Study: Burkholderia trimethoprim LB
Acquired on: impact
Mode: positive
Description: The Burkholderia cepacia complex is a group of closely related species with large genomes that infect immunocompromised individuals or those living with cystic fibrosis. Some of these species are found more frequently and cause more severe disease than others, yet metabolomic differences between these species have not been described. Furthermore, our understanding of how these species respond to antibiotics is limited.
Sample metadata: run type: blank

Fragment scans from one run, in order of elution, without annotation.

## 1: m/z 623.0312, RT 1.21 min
331.9546 32.4, 393.9711 41.5, 455.9873 28.7, 475.9978 30.5, 477.9904 37.8, 540.0062 72.4, 623.0328 100.0

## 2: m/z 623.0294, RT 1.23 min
393.9712 35.2, 413.9790 34.8, 475.9931 29.4, 477.9899 49.7, 540.0056 82.3, 558.0177 34.5, 623.0347 100.0

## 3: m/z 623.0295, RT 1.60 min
331.9544 25.3, 393.9707 38.3, 455.9916 28.6, 475.9911 34.3, 477.9901 41.5, 540.0079 87.3, 558.0202 40.1, 623.0308 100.0

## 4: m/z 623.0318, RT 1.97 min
331.9536 23.5, 393.9706 51.6, 413.9753 23.7, 415.9723 28.7, 455.9868 35.3, 477.9868 38.9, 540.0060 100.0, 558.0158 26.8, 623.0323 97.7

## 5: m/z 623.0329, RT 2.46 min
331.9525 35.5, 393.9690 38.5, 415.9720 25.7, 475.9941 34.1, 477.9909 55.6, 540.0070 77.8, 558.0198 30.9, 623.0313 100.0

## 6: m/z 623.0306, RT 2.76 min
393.9713 30.3, 475.9937 45.9, 477.9896 45.2, 540.0059 100.0, 558.0134 42.9, 623.0318 86.4

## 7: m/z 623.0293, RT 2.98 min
393.9682 37.8, 413.9781 32.7, 455.9859 34.6, 475.9924 41.8, 477.9909 30.2, 540.0069 73.4, 623.0340 100.0

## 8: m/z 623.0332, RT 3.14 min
331.9548 21.1, 393.9709 34.2, 455.9877 22.0, 475.9951 26.3, 477.9920 27.3, 540.0064 58.0, 623.0314 100.0

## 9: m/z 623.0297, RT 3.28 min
393.9694 47.1, 477.9907 51.0, 540.0084 87.4, 558.0150 41.4, 623.0293 100.0

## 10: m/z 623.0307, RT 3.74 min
351.9587 27.3, 393.9684 41.4, 413.9741 32.5, 475.9954 33.9, 477.9896 44.0, 540.0060 100.0, 623.0305 89.0

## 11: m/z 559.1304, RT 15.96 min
225.0603 3.5, 559.1299 100.0

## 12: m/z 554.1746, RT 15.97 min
73.0464 29.8, 207.0323 34.1, 223.0628 87.8, 225.0428 26.7, 266.9982 32.9, 281.0502 40.5, 299.0612 32.0, 355.0687 35.4, 371.1005 100.0, 372.1012 31.3

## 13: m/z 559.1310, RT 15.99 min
373.1002 2.2, 559.1312 100.0

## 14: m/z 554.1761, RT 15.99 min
73.0459 29.4, 207.0317 29.1, 223.0629 93.8, 225.0420 28.7, 266.9984 29.4, 281.0508 44.0, 299.0609 27.7, 355.0699 30.9, 371.1013 100.0, 372.1018 33.8

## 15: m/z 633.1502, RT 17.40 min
223.0633 4.6, 373.1010 7.5, 633.1500 100.0

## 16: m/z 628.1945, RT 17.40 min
73.0461 32.7, 207.0314 22.3, 223.0625 70.3, 266.9985 35.2, 281.0497 30.3, 285.0092 26.5, 299.0610 23.1, 355.0692 43.8, 371.1003 100.0, 372.1012 32.6

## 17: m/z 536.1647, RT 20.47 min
73.0461 26.8, 147.0650 52.1, 149.0442 35.4, 221.0837 13.2, 281.0504 100.0, 282.0514 21.7, 299.0611 51.2, 326.9649 15.8, 503.1068 20.2, 519.1379 14.3

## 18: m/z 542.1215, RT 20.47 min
283.0478 6.2, 301.0590 5.1, 542.1196 100.0

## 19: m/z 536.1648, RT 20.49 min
73.0462 23.1, 147.0648 45.5, 149.0440 24.8, 281.0503 100.0, 282.0511 23.0, 299.0612 44.0, 326.9652 16.4, 503.1068 23.5, 519.1375 15.4, 536.1646 12.9

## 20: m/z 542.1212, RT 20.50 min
73.0466 1.7, 147.0640 1.9, 149.0624 2.5, 283.0480 4.0, 284.0470 2.3, 285.0458 2.1, 301.0589 2.0, 507.1070 2.5, 523.1373 2.0, 542.1204 100.0

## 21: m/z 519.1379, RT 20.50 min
73.0463 34.0, 147.0650 60.0, 149.0444 43.6, 207.0332 13.1, 281.0503 100.0, 282.0508 23.8, 299.0606 61.0, 300.0617 14.2, 415.0370 19.1, 503.1058 12.5

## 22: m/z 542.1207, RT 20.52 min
73.0467 1.6, 147.0648 1.6, 149.0620 1.9, 283.0484 4.6, 284.0472 2.1, 285.0468 2.6, 301.0608 1.9, 302.0593 1.5, 507.1051 2.0, 542.1205 100.0

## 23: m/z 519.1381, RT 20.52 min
73.0463 30.2, 147.0651 57.8, 149.0441 37.9, 265.0191 13.1, 281.0504 100.0, 282.0517 22.0, 299.0615 58.4, 326.9644 14.5, 415.0363 22.2, 503.1062 14.7

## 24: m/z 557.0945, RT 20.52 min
557.0925 100.0

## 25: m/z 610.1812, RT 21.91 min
73.0457 52.4, 147.0641 37.5, 149.0444 25.6, 221.0832 51.5, 266.9969 42.4, 281.0500 39.5, 285.0090 30.7, 355.0689 100.0, 356.0683 28.1, 610.1824 75.6

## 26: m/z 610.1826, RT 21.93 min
73.0458 71.5, 147.0643 41.9, 149.0435 24.8, 221.0830 64.6, 266.9975 53.2, 281.0495 46.0, 285.0078 30.5, 355.0683 100.0, 356.0692 29.0, 610.1826 64.5

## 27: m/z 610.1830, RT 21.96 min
73.0459 65.1, 147.0643 44.7, 149.0435 25.4, 221.0827 62.8, 266.9973 62.1, 281.0495 53.8, 285.0079 30.5, 355.0679 100.0, 356.0685 32.8, 610.1811 63.6

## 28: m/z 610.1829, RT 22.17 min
73.0459 66.5, 147.0645 39.1, 149.0437 26.2, 221.0830 64.7, 266.9974 48.0, 281.0494 47.6, 285.0079 32.7, 355.0678 100.0, 356.0688 33.9, 610.1819 78.6

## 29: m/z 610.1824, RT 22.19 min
73.0457 66.6, 147.0644 37.0, 221.0829 60.9, 266.9976 50.2, 281.0499 42.7, 285.0080 37.0, 299.0608 29.5, 355.0681 100.0, 356.0689 41.9, 610.1821 86.4

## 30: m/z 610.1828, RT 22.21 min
73.0458 87.1, 147.0642 48.9, 149.0434 29.1, 221.0831 69.0, 266.9981 58.4, 281.0499 46.7, 285.0076 36.1, 355.0687 100.0, 356.0696 32.0, 610.1828 76.2
